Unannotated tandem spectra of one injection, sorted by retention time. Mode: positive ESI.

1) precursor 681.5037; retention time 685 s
251.163(4)
297.169(8)
333.273(4)
337.103(51)
338.105(14)
343.224(6)
361.232(6)
365.133(100)
366.136(22)
401.230(27)
613.516(53)
614.518(25)
678.522(4)
679.550(13)

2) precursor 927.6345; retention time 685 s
233.172(3)
337.105(96)
338.109(8)
365.133(21)
366.135(4)
389.246(4)
447.287(3)
587.497(16)
613.517(100)
614.519(43)
615.517(10)
925.662(4)

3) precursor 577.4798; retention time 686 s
149.095(6)
165.091(12)
165.124(5)
187.148(5)
227.197(100)
228.205(7)
261.106(13)
265.251(8)
319.222(19)
320.226(8)
337.104(9)
575.454(21)
575.562(6)
577.476(29)

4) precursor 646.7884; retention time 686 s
115.071(36)
117.086(70)
157.118(34)
175.129(100)
186.121(33)
215.146(33)
233.172(52)
331.207(33)
337.104(60)
389.250(36)
447.291(78)
505.335(70)
563.374(82)
621.417(77)

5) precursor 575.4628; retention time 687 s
227.200(100)
228.204(16)
255.233(7)
261.109(13)
262.104(7)
289.178(10)
319.216(8)
320.228(7)
337.101(10)
366.142(9)
463.305(6)
572.428(7)
573.407(8)
573.456(15)

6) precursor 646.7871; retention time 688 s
115.069(36)
117.088(63)
175.129(90)
186.121(61)
233.172(94)
291.214(48)
313.197(33)
337.102(64)
389.249(80)
409.264(34)
447.290(98)
505.331(86)
563.375(69)
621.416(100)

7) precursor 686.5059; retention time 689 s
87.043(6)
94.060(7)
265.253(7)
309.278(5)
359.214(6)
401.229(100)
402.231(27)
403.242(10)
561.482(5)
615.531(14)
619.533(6)
683.474(14)
684.544(14)
686.502(19)

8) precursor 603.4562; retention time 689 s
123.117(9)
149.129(7)
161.127(8)
163.152(8)
247.238(7)
261.147(6)
265.250(8)
311.290(14)
319.185(100)
320.187(24)
321.230(6)
365.132(21)
601.480(10)
603.459(22)

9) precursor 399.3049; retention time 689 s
104.996(9)
147.113(9)
149.012(8)
158.959(6)
159.092(7)
337.108(8)
397.292(12)
399.308(100)

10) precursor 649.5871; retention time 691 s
175.130(8)
313.195(11)
337.103(100)
338.105(21)
380.251(9)
380.749(7)
389.252(12)
409.264(8)
438.287(9)
447.291(22)
496.323(7)
505.332(14)
563.371(17)
621.419(10)

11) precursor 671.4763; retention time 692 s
153.085(6)
325.271(6)
326.218(7)
361.224(21)
377.321(6)
385.228(16)
388.259(10)
389.225(19)
391.288(6)
613.533(17)
614.514(21)
648.792(7)
668.477(6)
669.522(100)

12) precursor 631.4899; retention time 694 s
261.147(8)
309.292(11)
317.170(100)
318.172(29)
319.184(14)
323.256(9)
345.206(27)
347.206(9)
561.485(11)
562.489(13)
628.494(14)
628.611(16)
629.471(72)
631.485(31)

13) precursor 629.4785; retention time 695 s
125.098(9)
195.104(7)
315.153(14)
317.168(100)
318.176(21)
325.201(13)
343.220(10)
345.206(36)
346.205(12)
347.211(7)
626.501(46)
627.457(9)
627.508(21)
629.479(53)

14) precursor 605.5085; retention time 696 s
95.080(11)
111.113(13)
121.097(20)
125.129(9)
135.113(20)
139.109(9)
149.129(22)
163.145(14)
177.159(14)
191.176(15)
247.238(98)
265.249(100)
266.251(8)
311.291(64)

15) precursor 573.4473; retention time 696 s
101.054(3)
227.197(100)
228.202(5)
261.118(9)
261.144(27)
262.148(9)
263.162(6)
291.191(3)
319.221(4)
337.103(26)
365.137(16)
571.440(6)
571.483(4)
573.448(10)

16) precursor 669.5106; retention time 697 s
325.196(52)
343.222(20)
365.136(53)
366.134(37)
384.228(17)
385.234(63)
387.250(20)
613.510(40)
665.557(17)
666.572(21)
667.454(43)
667.533(25)
667.790(30)
669.516(100)

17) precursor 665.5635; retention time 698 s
99.036(19)
207.134(14)
227.198(100)
325.196(40)
365.134(35)
366.138(13)
385.231(16)
387.233(17)
389.249(14)
411.287(14)
563.371(23)
583.385(14)
621.418(27)
665.560(41)

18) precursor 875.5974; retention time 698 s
121.102(6)
132.984(8)
337.101(100)
338.109(12)
379.045(6)
505.330(7)
561.483(40)
562.491(8)
613.509(9)
808.576(6)
871.692(7)
873.580(13)
873.654(10)
873.729(6)

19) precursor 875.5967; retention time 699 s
216.917(5)
226.950(6)
337.102(100)
338.103(22)
339.113(5)
511.379(5)
554.393(5)
561.488(37)
562.509(11)
621.407(5)
872.622(13)
873.594(12)
873.658(14)
875.602(7)

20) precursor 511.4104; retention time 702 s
96.084(4)
106.071(5)
142.934(4)
227.137(100)
228.141(20)
229.147(4)
267.177(5)
481.410(7)
511.405(53)

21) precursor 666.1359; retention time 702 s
99.079(24)
117.086(40)
157.119(23)
175.130(55)
233.176(28)
345.240(25)
365.134(100)
438.284(26)
445.288(23)
447.291(61)
496.321(23)
505.329(37)
561.367(24)
621.412(42)

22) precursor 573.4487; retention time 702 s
85.098(6)
124.086(6)
133.084(5)
227.197(100)
228.206(13)
233.109(16)
234.119(5)
261.142(28)
262.153(5)
263.154(9)
291.189(10)
337.098(9)
339.121(4)
573.444(51)

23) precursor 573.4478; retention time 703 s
107.082(7)
227.197(100)
233.113(56)
234.111(12)
235.124(7)
259.117(7)
261.107(18)
261.145(14)
289.180(8)
291.188(47)
292.189(11)
337.102(24)
365.133(20)
573.447(48)

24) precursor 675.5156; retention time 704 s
227.202(4)
309.273(6)
327.227(8)
329.239(5)
333.161(5)
337.103(45)
365.134(100)
365.195(4)
389.230(13)
563.390(9)
611.492(15)
672.524(5)
673.500(18)
675.518(19)

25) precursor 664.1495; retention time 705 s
115.070(24)
117.086(56)
175.126(55)
233.172(100)
244.162(23)
267.157(26)
291.214(37)
365.133(39)
389.241(66)
447.287(43)
505.328(39)
563.368(39)
621.416(46)
622.413(22)

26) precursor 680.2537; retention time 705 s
327.224(8)
329.242(7)
337.102(39)
338.107(7)
365.135(100)
366.137(19)
611.497(17)
612.499(6)
613.512(9)

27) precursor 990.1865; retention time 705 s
117.088(44)
157.120(37)
159.134(43)
175.132(37)
215.143(32)
273.182(45)
360.264(25)
679.457(33)
737.500(37)
986.696(31)
987.215(94)
987.716(96)
988.220(95)
990.192(100)

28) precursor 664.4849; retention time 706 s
117.086(83)
157.120(51)
175.130(86)
233.174(100)
234.175(33)
251.183(29)
291.214(46)
389.252(47)
438.291(38)
447.295(55)
467.307(46)
505.334(63)
563.376(51)
621.419(53)

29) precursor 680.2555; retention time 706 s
327.228(10)
329.239(4)
337.103(41)
338.105(8)
365.136(100)
366.141(17)
367.142(3)
611.499(20)
612.504(5)
613.516(6)
677.497(3)

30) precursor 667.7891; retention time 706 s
175.130(49)
233.175(50)
281.138(29)
291.215(31)
325.198(40)
365.135(63)
389.252(42)
438.287(42)
447.294(75)
505.336(63)
611.504(33)
621.417(48)
665.572(42)
667.785(100)

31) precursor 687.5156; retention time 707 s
237.159(9)
245.107(10)
311.222(10)
365.132(10)
377.319(9)
389.236(9)
401.232(39)
402.223(11)
403.247(100)
404.248(23)
445.236(9)
621.543(8)
685.506(42)
687.514(74)

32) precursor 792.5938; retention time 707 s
175.130(6)
243.168(8)
247.098(9)
283.261(8)
307.259(16)
309.279(11)
334.198(7)
523.273(6)
591.522(6)
662.467(6)
789.569(6)
789.640(9)
790.575(12)
792.599(100)

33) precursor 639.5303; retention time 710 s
227.196(16)
265.270(15)
325.197(43)
326.200(17)
327.225(21)
333.272(17)
337.104(39)
338.106(16)
355.260(19)
359.220(17)
385.231(14)
636.527(23)
637.521(33)
639.532(100)

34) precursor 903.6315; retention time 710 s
205.193(8)
217.191(5)
337.103(82)
338.107(17)
365.135(100)
366.141(26)
561.486(12)
562.513(5)
587.499(20)
588.503(14)
589.508(10)
611.493(5)
899.718(5)
901.703(7)

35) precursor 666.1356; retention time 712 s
117.087(59)
175.131(68)
186.122(37)
215.141(29)
233.170(65)
273.185(32)
291.214(35)
389.250(50)
409.268(31)
447.292(100)
467.306(36)
505.334(90)
563.374(38)
621.418(47)

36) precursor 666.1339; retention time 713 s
117.087(54)
157.119(49)
175.129(59)
186.121(87)
215.142(52)
233.172(88)
291.214(59)
365.134(43)
389.249(75)
409.266(36)
447.291(92)
505.334(100)
563.373(65)
621.420(76)

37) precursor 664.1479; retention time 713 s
115.070(49)
117.087(70)
157.118(28)
175.129(100)
215.144(33)
233.172(85)
244.165(34)
291.211(41)
389.249(45)
409.264(28)
447.292(74)
505.337(70)
563.374(58)
621.416(57)

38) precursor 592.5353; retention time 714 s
93.066(12)
97.095(12)
111.112(13)
135.111(42)
149.127(15)
159.120(15)
163.144(20)
177.162(27)
247.238(28)
265.254(40)
311.195(40)
311.298(12)
589.514(100)
590.515(94)

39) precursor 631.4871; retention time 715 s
109.097(5)
121.097(7)
139.110(6)
247.246(10)
265.249(8)
283.262(6)
311.289(6)
312.305(4)
319.184(100)
320.188(8)
321.191(5)
561.489(6)
629.466(6)
631.487(20)

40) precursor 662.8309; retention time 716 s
117.087(97)
157.119(44)
175.129(100)
186.120(32)
215.138(37)
233.172(78)
291.215(43)
302.212(27)
389.250(45)
438.285(30)
447.289(95)
505.328(94)
563.371(73)
621.412(50)

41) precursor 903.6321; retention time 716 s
135.079(5)
337.103(43)
338.107(11)
365.134(100)
366.134(19)
561.493(9)
587.504(24)
589.526(5)
590.518(6)
758.012(5)
900.263(5)
901.674(10)
901.767(5)
903.638(6)

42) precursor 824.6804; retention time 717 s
134.073(9)
149.130(8)
177.105(10)
255.229(100)
256.236(8)
266.178(8)
447.297(8)
611.498(10)
613.514(18)
655.342(9)
821.649(10)
822.199(8)
822.557(16)
822.888(14)

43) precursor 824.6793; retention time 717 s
175.131(6)
249.104(5)
255.227(100)
256.229(29)
283.263(7)
447.308(5)
466.796(6)
481.367(6)
611.494(6)
613.502(6)
753.600(7)
822.217(9)
822.548(11)
824.671(16)

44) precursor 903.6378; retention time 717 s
167.139(7)
283.197(6)
337.104(61)
338.104(11)
365.133(100)
366.135(27)
561.471(11)
562.485(8)
587.500(22)
588.494(13)
900.675(8)
900.719(11)
901.638(6)
901.742(6)

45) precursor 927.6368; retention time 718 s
337.104(72)
355.068(10)
365.131(34)
366.144(12)
587.498(25)
612.507(9)
613.513(100)
614.519(50)
615.516(14)
792.609(21)
793.591(8)
924.767(8)
925.743(8)
927.647(11)

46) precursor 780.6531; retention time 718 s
184.072(17)
207.134(12)
221.135(15)
255.230(100)
256.230(29)
279.188(13)
297.099(12)
427.160(11)
499.299(13)
611.488(10)
613.522(15)
721.478(14)
777.621(16)
778.628(12)

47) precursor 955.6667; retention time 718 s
90.973(6)
175.129(6)
233.173(8)
337.107(20)
365.134(100)
366.135(23)
367.146(6)
389.235(6)
407.293(6)
429.251(6)
613.514(47)
614.518(34)
639.534(14)
953.748(7)

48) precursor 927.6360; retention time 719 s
337.102(75)
338.109(19)
355.058(13)
356.072(11)
365.130(59)
366.136(12)
371.100(17)
372.103(19)
611.501(13)
613.516(100)
614.515(41)
792.596(37)
924.699(9)
927.647(14)

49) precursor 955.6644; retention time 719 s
115.072(9)
226.947(16)
233.171(6)
337.100(10)
365.135(100)
366.142(24)
613.514(40)
614.512(21)
615.522(6)
639.542(18)
640.534(8)
953.667(10)
953.733(9)
955.661(7)

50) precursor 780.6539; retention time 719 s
111.039(10)
151.106(12)
157.118(10)
177.103(10)
184.070(42)
255.232(100)
256.232(21)
611.500(14)
613.530(10)
721.485(9)
777.563(13)
777.648(13)
778.622(15)
780.649(28)

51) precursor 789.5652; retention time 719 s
250.114(20)
307.242(23)
443.284(23)
445.236(76)
446.239(28)
455.360(23)
481.366(28)
535.410(19)
764.846(21)
764.887(22)
785.610(71)
786.605(100)
787.581(89)
787.655(30)

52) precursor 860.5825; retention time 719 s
117.087(15)
125.090(11)
137.122(12)
226.948(13)
242.926(12)
263.119(12)
325.191(11)
365.128(15)
377.227(12)
792.592(100)
793.596(68)
794.594(31)
857.622(18)
857.666(17)

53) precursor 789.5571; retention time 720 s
105.066(26)
165.089(26)
177.113(31)
192.048(29)
235.108(26)
296.700(27)
297.090(29)
309.272(36)
441.371(31)
445.230(53)
786.616(82)
786.676(29)
787.576(86)
789.545(100)

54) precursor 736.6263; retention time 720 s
255.229(100)
256.240(10)
283.261(13)
327.232(8)
337.099(10)
411.357(9)
453.300(27)
454.298(14)
611.499(12)
668.121(8)
670.616(12)
732.631(13)
733.599(13)
736.630(10)

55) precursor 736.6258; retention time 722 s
119.070(8)
226.947(8)
251.184(10)
255.229(100)
256.228(25)
299.257(10)
338.209(8)
341.217(10)
396.915(8)
611.497(12)
671.611(11)
715.816(10)
734.625(10)
736.615(13)

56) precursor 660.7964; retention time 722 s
115.071(35)
117.086(48)
157.119(39)
175.130(100)
176.134(19)
233.174(77)
291.213(19)
309.277(50)
311.292(26)
389.250(33)
447.291(53)
505.331(46)
563.375(43)
621.418(28)

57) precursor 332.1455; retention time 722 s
77.031(5)
91.049(4)
105.027(45)
106.033(4)
147.079(4)
149.055(100)
150.002(3)
150.060(15)
151.056(5)
192.105(5)
209.073(3)
235.126(4)
240.273(7)

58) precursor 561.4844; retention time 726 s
109.094(2)
145.094(3)
219.096(2)
279.217(4)
305.238(3)
310.287(3)
311.295(3)
325.197(3)
333.277(14)
334.274(5)
559.384(4)
559.440(2)
559.516(5)
561.482(100)

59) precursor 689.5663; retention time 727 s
255.230(52)
375.209(10)
379.278(28)
403.241(54)
404.247(19)
496.833(8)
615.532(37)
667.788(9)
686.799(8)
687.138(23)
687.452(14)
687.502(39)
687.810(9)
689.567(100)

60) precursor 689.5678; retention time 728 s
133.082(10)
255.229(52)
379.280(42)
403.241(43)
404.248(18)
615.533(16)
667.440(19)
686.121(12)
686.461(10)
686.520(9)
686.806(17)
687.131(29)
687.512(45)
689.564(100)

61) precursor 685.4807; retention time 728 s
157.118(45)
233.170(34)
283.262(73)
289.201(33)
311.293(100)
312.292(44)
447.289(44)
613.503(49)
614.524(62)
621.419(34)
666.643(36)
667.640(35)
677.435(35)
683.522(92)

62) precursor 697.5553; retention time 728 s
111.075(5)
255.228(7)
261.213(5)
262.860(5)
280.149(5)
293.104(5)
337.101(9)
387.249(7)
415.294(6)
562.486(5)
623.265(6)
695.533(16)
695.588(7)
697.557(100)

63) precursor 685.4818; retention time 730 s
117.088(36)
175.129(37)
265.252(53)
283.260(56)
291.213(36)
311.291(100)
363.246(47)
389.251(39)
447.285(44)
505.329(37)
614.513(32)
621.419(32)
677.453(32)
683.526(41)

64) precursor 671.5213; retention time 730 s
263.127(15)
281.135(36)
345.199(17)
361.225(17)
387.246(100)
388.252(21)
563.386(30)
603.515(14)
667.776(52)
668.123(35)
668.453(41)
669.459(16)
669.507(22)
671.517(73)

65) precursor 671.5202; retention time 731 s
235.131(14)
263.130(18)
293.174(16)
385.236(12)
387.252(88)
388.257(22)
563.396(13)
613.520(13)
614.520(21)
667.786(70)
668.122(21)
668.800(13)
669.502(21)
671.523(100)

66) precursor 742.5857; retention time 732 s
97.059(14)
159.133(12)
163.149(13)
307.263(26)
411.366(13)
418.228(14)
431.264(14)
497.350(12)
611.502(16)
613.519(18)
675.594(13)
739.589(31)
740.558(12)
742.590(100)

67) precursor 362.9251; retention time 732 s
90.973(6)
105.028(26)
106.039(4)
139.077(5)
149.065(7)
158.960(9)
163.072(100)
164.075(27)
166.076(3)
221.078(7)
226.946(8)
240.267(5)
243.098(15)
361.207(3)

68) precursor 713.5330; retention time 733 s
100.113(11)
215.014(13)
267.150(12)
307.254(10)
366.132(12)
375.184(12)
401.228(98)
403.249(20)
427.269(12)
512.428(12)
687.419(11)
711.154(14)
711.536(17)
713.537(100)

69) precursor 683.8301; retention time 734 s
117.088(39)
175.129(61)
233.173(68)
265.253(44)
283.261(100)
311.295(84)
338.108(41)
365.136(69)
366.138(86)
367.141(47)
389.252(38)
447.295(54)
613.511(73)
614.517(43)

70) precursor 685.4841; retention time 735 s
115.071(31)
117.088(50)
175.131(54)
215.141(31)
233.175(52)
265.251(22)
283.262(66)
311.291(100)
389.246(33)
447.292(50)
505.331(28)
621.413(34)
679.455(40)
685.489(26)

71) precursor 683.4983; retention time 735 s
175.130(40)
233.172(63)
265.248(40)
283.262(40)
311.293(52)
337.105(43)
338.105(48)
365.136(69)
366.139(100)
447.291(50)
505.336(42)
563.372(37)
613.518(54)
621.409(43)

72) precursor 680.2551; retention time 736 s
117.087(4)
175.129(3)
337.104(41)
338.105(8)
365.134(100)
366.137(23)
447.291(4)
613.511(5)

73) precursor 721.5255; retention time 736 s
127.119(7)
155.121(8)
165.160(8)
281.242(8)
311.295(7)
337.100(10)
465.333(11)
497.264(10)
587.491(8)
609.393(18)
610.396(18)
719.514(8)
719.555(9)
721.524(100)

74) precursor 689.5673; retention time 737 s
97.024(4)
255.232(37)
305.239(4)
379.278(26)
380.286(11)
403.243(21)
615.532(16)
616.557(7)
686.120(6)
686.796(42)
687.136(45)
687.467(38)
687.799(15)
689.567(100)

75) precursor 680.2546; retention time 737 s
337.103(52)
338.105(8)
365.134(100)
366.137(27)
367.139(3)
447.288(4)
505.335(4)
563.380(3)
613.518(4)
622.427(3)

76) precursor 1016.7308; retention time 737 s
115.073(26)
117.088(38)
157.117(32)
159.137(30)
175.129(91)
215.148(27)
233.174(41)
273.181(23)
357.767(32)
732.562(24)
1013.746(46)
1014.255(32)
1014.751(29)
1016.729(100)

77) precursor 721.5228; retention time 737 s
159.113(8)
211.163(9)
281.251(9)
409.770(10)
435.342(8)
465.373(17)
497.272(8)
499.292(8)
609.395(9)
668.133(8)
705.491(9)
719.558(9)
719.607(8)
721.524(100)

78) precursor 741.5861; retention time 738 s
205.159(7)
227.135(7)
255.227(16)
256.229(10)
283.258(37)
417.219(7)
453.302(7)
457.325(7)
485.392(8)
738.569(9)
738.621(7)
739.519(8)
739.571(17)
741.586(100)

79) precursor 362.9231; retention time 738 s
90.970(11)
91.051(4)
105.029(100)
163.050(5)
163.073(98)
164.081(10)
174.101(6)
243.088(7)
303.189(4)
347.176(4)
361.167(5)

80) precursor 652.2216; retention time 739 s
255.228(4)
337.102(100)
338.105(18)

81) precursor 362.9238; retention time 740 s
90.976(8)
105.030(93)
106.032(14)
149.132(6)
156.951(7)
158.961(18)
163.072(100)
163.146(8)
164.078(11)
209.171(5)
243.092(9)
297.118(9)
361.181(4)

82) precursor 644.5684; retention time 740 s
95.081(30)
255.228(100)
264.266(24)
268.198(20)
307.188(28)
329.200(38)
333.275(35)
339.312(23)
365.135(20)
371.276(22)
641.456(22)
641.537(22)
642.507(35)
644.565(96)

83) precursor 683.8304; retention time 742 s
117.086(78)
157.118(56)
175.130(94)
233.170(100)
291.215(51)
311.294(52)
365.132(50)
366.137(51)
389.250(83)
447.291(75)
505.334(58)
563.373(50)
621.419(55)
679.457(55)

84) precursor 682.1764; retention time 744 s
117.087(15)
157.120(9)
175.130(16)
233.171(17)
337.103(43)
338.103(10)
365.132(100)
366.137(24)
389.247(12)
447.289(15)
505.333(11)
563.378(8)
621.417(10)
679.457(10)

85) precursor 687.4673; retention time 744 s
117.087(41)
186.120(53)
215.141(38)
233.173(44)
389.248(44)
438.283(39)
447.290(74)
467.313(27)
505.331(57)
563.372(52)
621.415(39)
679.458(43)
680.466(27)
687.466(100)

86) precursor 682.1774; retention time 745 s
117.087(16)
175.130(16)
186.121(13)
233.171(15)
291.215(9)
337.102(39)
365.133(100)
366.137(28)
389.249(8)
447.293(11)
505.333(14)
563.369(8)
621.417(8)
679.460(11)

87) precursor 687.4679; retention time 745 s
157.118(30)
175.129(36)
186.122(47)
380.244(35)
389.251(49)
409.267(42)
438.286(37)
447.293(67)
496.325(30)
505.333(39)
563.373(37)
621.415(47)
679.461(44)
687.469(100)

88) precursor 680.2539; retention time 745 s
115.072(4)
117.089(5)
175.129(6)
233.175(4)
337.103(42)
338.106(10)
365.134(100)
366.137(21)
367.143(5)
389.251(6)
447.294(7)
505.331(9)
563.375(9)
621.417(6)

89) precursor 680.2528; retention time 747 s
117.086(9)
175.129(6)
233.173(5)
337.103(51)
338.105(8)
365.134(100)
366.137(25)
389.248(4)
447.292(7)
505.332(10)
563.380(7)
621.417(5)

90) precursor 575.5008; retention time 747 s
235.124(22)
236.135(22)
247.835(19)
248.251(17)
261.107(79)
309.278(96)
310.284(47)
337.101(64)
338.112(18)
365.137(100)
373.295(18)
394.057(18)
573.414(22)
575.500(78)

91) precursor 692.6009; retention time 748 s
115.075(7)
119.095(6)
135.122(6)
195.125(10)
226.952(6)
255.228(100)
256.230(12)
261.100(6)
365.142(7)
379.284(22)
615.533(17)
616.520(9)
689.563(41)
690.566(56)

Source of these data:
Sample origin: Homo sapiens
Acquired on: maXis
Study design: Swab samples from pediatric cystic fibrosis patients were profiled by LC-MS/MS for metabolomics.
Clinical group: pediatric cystic fibrosis
Method: maXis LC-MS/MS
Dataset: Pediatric CF samples
Tags: Cystic fibrosis, pediatric
